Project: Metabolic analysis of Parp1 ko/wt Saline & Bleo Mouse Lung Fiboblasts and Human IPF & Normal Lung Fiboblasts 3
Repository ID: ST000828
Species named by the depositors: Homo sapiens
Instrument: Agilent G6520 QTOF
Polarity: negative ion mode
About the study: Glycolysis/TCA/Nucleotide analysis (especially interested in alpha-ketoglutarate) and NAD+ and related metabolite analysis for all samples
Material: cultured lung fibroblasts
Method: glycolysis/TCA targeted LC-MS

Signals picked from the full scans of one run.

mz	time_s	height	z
130.087	1172	4.9e2	-
982.286	1173	1.0e3	-
255.821	1173	1.0e3	-
339.030	1173	6.0e2	-
1007.998	1174	6.7e2	-
958.237	1174	6.4e2	-
331.917	1174	5.5e2	-
177.037	1174	5.3e2	-
116.971	1175	9.0e2	-
488.280	1175	5.3e2	-
425.094	1175	5.2e2	-
132.897	1175	5.1e2	-
978.980	1176	5.8e2	-
274.050	1177	6.2e2	-
133.012	1177	5.9e2	-
248.044	1178	9.0e2	-
299.006	1178	6.7e2	-
129.089	1178	6.3e2	-
693.969	1178	5.5e2	-
176.897	1178	5.5e2	-
272.878	1179	6.0e2	-
1008.005	1179	5.6e2	-
121.034	1179	4.9e2	-
192.022	1180	9.0e2	-
314.904	1180	8.0e2	-
513.296	1180	6.8e2	-
192.957	1181	6.3e2	-
470.257	1181	5.5e2	-
856.979	1182	9.0e2	-
250.981	1182	7.2e2	-
1080.006	1182	6.9e2	-
281.247	1182	6.2e2	-
345.086	1183	7.4e2	-
241.217	1184	1.0e3	-
310.900	1184	7.9e2	-
287.910	1184	7.3e2	-
635.353	1184	7.2e2	-
121.029	1184	7.0e2	-
209.931	1186	9.7e2	-
411.072	1186	6.2e2	-
219.845	1188	7.9e2	-
272.884	1188	5.0e2	-
489.278	1189	8.5e2	-
177.033	1189	6.0e2	-
208.069	1190	9.6e2	-
121.031	1191	7.0e2	-
939.998	1191	6.6e2	-
558.065	1191	5.7e2	-
581.957	1192	6.7e2	-
199.166	1192	5.6e2	-
152.936	1192	4.9e2	-
235.180	1193	6.8e2	-
501.260	1193	5.7e2	-
115.074	1194	7.7e2	-
253.213	1194	6.2e2	-
115.078	1195	7.4e2	-
259.918	1195	5.9e2	-
1034.992	1196	7.4e2	-
299.002	1196	6.3e2	-
978.976	1196	6.3e2	-
503.273	1197	7.4e2	-
515.283	1197	5.8e2	-
426.021	1198	8.3e2	-
343.072	1199	6.2e2	-
135.894	1200	8.0e2	-
143.105	1200	7.5e2	-
212.929	1200	5.2e2	-
128.037	1201	9.3e2	-
276.933	1201	7.0e2	-
472.248	1202	5.2e2	-
489.274	1203	8.4e2	-
272.881	1203	7.1e2	-
488.284	1203	5.5e2	-
329.922	1203	5.1e2	-
177.033	1204	6.1e2	-
411.074	1204	5.6e2	-
241.216	1206	9.9e2	-
235.176	1206	5.9e2	-
433.293	1206	5.2e2	-
470.254	1207	7.4e2	-
234.920	1208	1.1e3	-
257.924	1208	8.4e2	-
661.372	1208	5.2e2	-
173.076	1208	5.1e2	-
209.933	1209	1.0e3	-
310.900	1209	9.2e2	-
111.010	1209	7.8e2	-
156.944	1209	7.1e2	-
314.908	1209	6.8e2	-
248.042	1210	9.5e2	-
143.107	1210	8.8e2	-
345.092	1210	6.3e2	-
209.065	1210	5.4e2	-
259.921	1210	5.1e2	-
287.909	1211	6.0e2	-
325.018	1212	1.0e3	-
364.889	1212	9.0e2	-
271.155	1212	5.4e2	-
171.102	1214	9.1e2	-
281.250	1214	8.5e2	-
274.048	1214	8.1e2	-
255.823	1215	9.5e2	-
259.020	1215	8.7e2	-
111.006	1215	5.6e2	-
116.928	1216	7.3e2	-
366.884	1216	5.5e2	-
433.295	1216	4.9e2	-
227.201	1217	7.9e2	-
489.280	1217	7.3e2	-
115.075	1218	9.3e2	-
196.901	1218	7.4e2	-
882.024	1218	6.2e2	-
143.104	1218	5.2e2	-
287.913	1219	7.1e2	-
444.240	1219	6.3e2	-
212.929	1219	5.8e2	-
260.917	1219	5.5e2	-
856.972	1220	6.3e2	-
513.295	1220	5.8e2	-
250.978	1221	7.1e2	-
197.809	1221	6.7e2	-
171.139	1221	6.5e2	-
211.928	1221	6.4e2	-
292.891	1222	1.0e3	-
195.031	1222	7.8e2	-
263.051	1222	7.5e2	-
311.908	1222	6.6e2	-
581.958	1223	5.8e2	-
276.933	1223	5.2e2	-
233.925	1224	1.0e3	-
208.069	1224	7.9e2	-
223.022	1224	5.8e2	-
558.063	1224	5.0e2	-
150.937	1225	5.7e2	-
209.067	1225	5.6e2	-
294.994	1226	1.1e3	-
195.905	1226	7.2e2	-
444.236	1226	5.0e2	-
343.070	1227	5.9e2	-
160.841	1227	5.1e2	-
827.984	1229	9.6e2	-
259.922	1229	6.4e2	-
983.996	1230	1.1e3	-
331.913	1230	6.1e2	-
162.838	1230	5.3e2	-
909.058	1230	5.0e2	-
281.250	1231	5.6e2	-
515.287	1233	5.3e2	-
211.932	1233	5.3e2	-
241.217	1234	9.9e2	-
156.944	1235	8.6e2	-
192.022	1235	6.9e2	-
461.272	1235	4.9e2	-
212.924	1235	4.9e2	-
984.011	1236	1.1e3	-
281.247	1236	7.7e2	-
176.894	1236	7.5e2	-
135.892	1236	5.7e2	-
299.005	1236	5.4e2	-
270.938	1237	6.3e2	-
260.917	1238	6.6e2	-
489.279	1239	7.3e2	-
1010.021	1239	5.5e2	-
255.821	1240	1.1e3	-
292.889	1240	1.1e3	-
195.808	1240	6.1e2	-
259.919	1240	5.7e2	-
345.086	1240	5.0e2	-
257.923	1241	9.1e2	-
1080.005	1241	5.9e2	-
332.914	1242	9.1e2	-
314.905	1242	7.0e2	-
211.929	1242	6.2e2	-
248.044	1243	8.7e2	-
325.018	1243	8.2e2	-
195.031	1243	7.3e2	-
287.910	1244	4.9e2	-
111.008	1244	4.9e2	-
171.102	1245	1.0e3	-
197.809	1245	6.6e2	-
130.086	1246	5.0e2	-
331.917	1247	6.3e2	-
313.908	1247	5.0e2	-
882.019	1248	4.9e2	-
209.065	1249	5.5e2	-
558.058	1250	6.1e2	-
489.282	1250	5.9e2	-
311.906	1250	5.7e2	-
250.980	1250	5.6e2	-
263.054	1250	8.6e2	-
488.282	1250	7.1e2	-
272.884	1250	6.2e2	-
162.839	1250	5.8e2	-
501.262	1251	5.2e2	-
284.266	1252	9.4e2	-
223.021	1252	6.5e2	-
325.014	1253	1.0e3	-
287.912	1253	6.4e2	-
176.893	1253	6.2e2	-
305.022	1254	6.2e2	-
